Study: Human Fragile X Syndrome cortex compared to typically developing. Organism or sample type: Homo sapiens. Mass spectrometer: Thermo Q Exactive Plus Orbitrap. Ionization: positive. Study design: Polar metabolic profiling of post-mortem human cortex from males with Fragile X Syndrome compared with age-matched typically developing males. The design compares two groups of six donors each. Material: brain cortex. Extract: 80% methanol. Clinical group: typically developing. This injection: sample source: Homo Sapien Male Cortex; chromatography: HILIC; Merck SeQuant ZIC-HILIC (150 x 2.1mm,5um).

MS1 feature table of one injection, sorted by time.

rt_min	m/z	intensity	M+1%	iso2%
1.87	203.107	1.2e5	-	-
1.87	325.222	1.1e5	-	-
1.87	364.233	9.7e4	-	-
1.87	304.175	9.5e4	-	-
1.87	285.170	9.4e4	-	-
1.87	199.133	9.0e4	-	-
1.87	257.138	8.7e4	-	-
1.87	87.092	8.3e4	-	-
1.87	350.217	8.1e4	-	-
1.87	181.159	7.5e4	-	-
1.90	101.060	5.5e5	-	-
1.90	103.956	5.5e5	-	-
1.90	261.127	4.7e5	-	-
1.90	191.085	2.2e5	-	-
1.90	262.165	1.9e5	-	-
1.90	172.170	1.7e5	-	-
1.90	311.206	1.4e5	-	-
1.90	283.154	1.3e5	-	-
1.90	289.165	1.3e5	-	-
1.90	187.079	1.3e5	-	-
1.90	213.148	1.3e5	-	-
1.90	319.226	1.1e5	-	-
1.90	262.111	1.0e5	-	-
1.90	177.091	9.8e4	-	-
1.90	137.060	9.7e4	-	-
1.90	340.196	7.7e4	-	-
1.90	348.201	6.5e4	-	-
1.92	121.101	6.2e5	-	-
1.92	227.128	4.0e5	-	-
1.92	131.070	3.3e5	-	-
1.92	336.201	2.8e5	-	-
1.92	278.160	2.8e5	-	-
1.92	168.069	2.7e5	-	-
1.92	313.155	2.5e5	-	-
1.92	246.170	2.5e5	-	-
1.92	324.202	2.5e5	-	-
1.92	237.170	2.2e5	-	-
1.92	290.160	2.0e5	-	-
1.92	294.191	1.9e5	-	-
1.92	328.233	1.6e5	-	-
